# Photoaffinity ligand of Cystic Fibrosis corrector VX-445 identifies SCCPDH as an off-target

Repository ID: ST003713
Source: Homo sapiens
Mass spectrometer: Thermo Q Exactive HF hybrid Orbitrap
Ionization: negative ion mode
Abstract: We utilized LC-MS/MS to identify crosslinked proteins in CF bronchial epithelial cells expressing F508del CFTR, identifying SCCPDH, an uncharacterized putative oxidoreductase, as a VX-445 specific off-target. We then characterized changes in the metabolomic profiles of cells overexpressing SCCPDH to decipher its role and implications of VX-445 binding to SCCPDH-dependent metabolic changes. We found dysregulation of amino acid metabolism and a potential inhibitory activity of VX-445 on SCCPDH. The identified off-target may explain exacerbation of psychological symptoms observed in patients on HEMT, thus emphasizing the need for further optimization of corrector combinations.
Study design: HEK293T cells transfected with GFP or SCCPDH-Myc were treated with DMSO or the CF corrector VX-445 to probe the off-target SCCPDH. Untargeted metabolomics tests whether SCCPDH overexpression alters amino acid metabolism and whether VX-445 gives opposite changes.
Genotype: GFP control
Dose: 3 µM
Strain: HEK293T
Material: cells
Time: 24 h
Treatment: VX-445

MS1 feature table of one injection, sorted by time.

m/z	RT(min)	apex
94.925	4.43	2.2e5
136.891	4.43	9.7e4
524.300	4.43	8.0e4
154.868	4.43	3.8e4
288.908	4.43	2.7e4
162.844	4.43	2.5e4
236.929	4.43	2.4e4
153.868	4.43	2.0e5
160.845	4.43	9.6e4
172.957	4.43	5.4e4
160.846	4.43	4.7e4
174.953	4.43	3.8e4
210.931	4.44	5.6e4
160.845	4.44	6.0e4
174.946	4.44	5.8e4
211.874	4.44	3.3e4
297.823	4.44	2.6e4
274.996	4.44	2.3e4
365.024	4.45	2.3e4
270.985	4.45	2.3e4
307.002	4.45	2.2e4
160.838	4.45	6.5e4
100.933	4.45	6.1e4
317.830	4.45	5.3e4
191.816	4.45	5.2e4
220.852	4.45	2.3e4
155.865	4.46	1.5e5
299.016	4.46	3.9e4
117.018	4.46	2.9e4
384.994	4.46	2.8e4
217.850	4.46	2.5e4
256.822	4.46	1.6e5
166.017	4.46	1.2e5
331.022	4.46	3.3e4
217.012	4.46	2.7e4
171.845	4.46	2.3e4
194.905	4.47	2.9e4
87.973	4.47	2.4e4
167.836	4.47	2.4e4
153.868	4.47	2.3e5
221.842	4.47	1.5e5
342.680	4.47	9.3e4
315.833	4.47	7.6e4
338.686	4.47	6.0e4
344.677	4.47	3.9e4
253.827	4.48	1.7e5
258.819	4.48	1.5e5
340.683	4.48	1.3e5
197.802	4.48	7.7e4
172.842	4.48	7.0e4
134.943	4.48	5.3e4
306.704	4.48	4.8e4
302.710	4.48	4.7e4
177.844	4.48	3.6e4
137.873	4.48	3.4e4
256.985	4.48	2.4e4
221.902	4.48	1.2e5
261.813	4.48	1.2e5
304.707	4.48	5.6e4
139.870	4.48	2.8e4
263.889	4.48	2.7e4
300.991	4.48	2.5e4
269.005	4.48	2.2e4
159.844	4.48	2.1e5
174.839	4.48	7.2e4
173.842	4.48	3.0e4
78.959	4.49	1.3e5
132.945	4.49	1.1e5
203.798	4.49	1.1e5
172.829	4.49	5.2e4
202.802	4.49	3.6e4
174.828	4.49	2.6e4
176.836	4.49	2.5e4
96.922	4.50	7.8e4
299.866	4.50	3.7e4
128.891	4.50	3.2e4
132.867	4.50	2.3e5
159.844	4.50	2.2e5
465.199	4.50	4.5e4
177.912	4.50	4.1e4
130.888	4.50	4.0e4
346.056	4.51	3.0e4
168.831	4.51	1.7e5
70.946	4.51	1.0e5
195.816	4.51	6.7e4
170.829	4.52	3.9e4
261.892	4.52	3.9e4
213.871	4.52	2.5e4
196.811	4.52	2.0e5
72.943	4.52	8.0e4
195.805	4.52	5.6e4
256.994	4.52	3.6e4
217.865	4.52	3.0e4
146.866	4.52	2.8e4
118.000	4.52	1.3e5
70.946	4.52	8.0e4
215.868	4.52	5.0e4
297.869	4.52	3.8e4
210.842	4.52	3.0e4
268.801	4.52	2.7e4
302.136	4.52	2.3e4
116.003	4.53	1.7e5
197.038	4.53	6.6e4
199.035	4.53	5.8e4
152.883	4.53	5.8e4
163.846	4.53	5.4e4
223.900	4.53	4.9e4
280.070	4.53	4.3e4
278.073	4.53	3.8e4
129.866	4.53	3.6e4
227.140	4.53	2.3e4
127.869	4.53	1.8e5
179.840	4.53	1.6e5
209.833	4.53	1.6e5
181.837	4.53	1.5e5
183.834	4.53	6.3e4
150.886	4.53	5.4e4
213.889	4.53	5.1e4
282.067	4.53	2.2e4
195.817	4.54	6.3e4
161.849	4.54	5.6e4
154.928	4.54	3.7e4
199.809	4.54	3.6e4
199.810	4.54	3.4e4
123.877	4.54	2.9e4
203.844	4.54	2.5e4
195.816	4.55	4.9e4
215.886	4.55	3.3e4
254.997	4.55	2.5e4
195.806	4.55	3.5e4
439.684	4.55	3.1e4
441.681	4.56	4.2e4
469.712	4.56	2.8e4
443.678	4.56	2.5e4
112.985	4.56	2.3e5
300.991	4.58	2.2e4
315.833	4.59	5.5e4
119.946	4.59	2.9e4
317.830	4.59	4.0e4
126.880	4.59	3.0e4
190.928	4.61	5.6e4
141.867	4.61	2.9e4
158.846	4.61	9.4e4
102.957	4.61	4.0e4
187.860	4.62	7.4e4
189.858	4.62	4.9e4
152.002	4.63	5.9e4
124.991	4.64	2.2e4
246.015	4.65	3.8e4
170.833	4.66	3.2e4
267.997	4.66	3.1e4
210.038	4.66	5.1e4
399.102	4.66	3.0e4
132.867	4.67	2.3e5
106.040	4.67	6.5e4
278.026	4.67	3.6e4
421.084	4.67	2.7e4
144.066	4.67	6.7e4
146.938	4.67	3.7e4
256.044	4.67	3.1e4
128.035	4.68	1.2e5
170.045	4.68	4.0e4
115.003	4.69	1.4e5
182.990	4.71	2.3e4
599.321	4.72	1.3e5
271.062	4.75	1.4e5
264.060	4.77	4.9e4
597.305	4.77	4.2e4
503.180	4.77	2.5e4
342.076	4.77	3.2e4
435.192	4.77	9.4e4
274.089	4.78	1.7e5
432.173	4.78	4.0e4
233.004	4.78	2.3e4
78.959	4.78	2.3e4
202.993	4.78	2.3e4
142.050	4.79	4.0e4
271.070	4.79	3.6e4
358.995	4.79	2.8e4
172.116	4.80	2.3e4
449.007	4.80	2.6e4
130.992	4.80	4.5e4
299.016	4.80	3.5e4
413.210	4.81	5.5e4
207.107	4.81	5.5e4
571.289	4.81	3.7e4
381.019	4.81	2.8e4
447.027	4.81	2.4e4
419.032	4.81	2.3e4
207.104	4.82	1.6e5
116.050	4.82	7.3e4
94.995	4.82	4.7e4
235.003	4.82	4.4e4
189.033	4.82	3.0e4
638.309	4.82	2.8e4
410.191	4.82	2.8e4
616.327	4.82	2.7e4
301.012	4.82	2.3e4
379.231	4.82	2.3e4
146.045	4.82	1.4e5
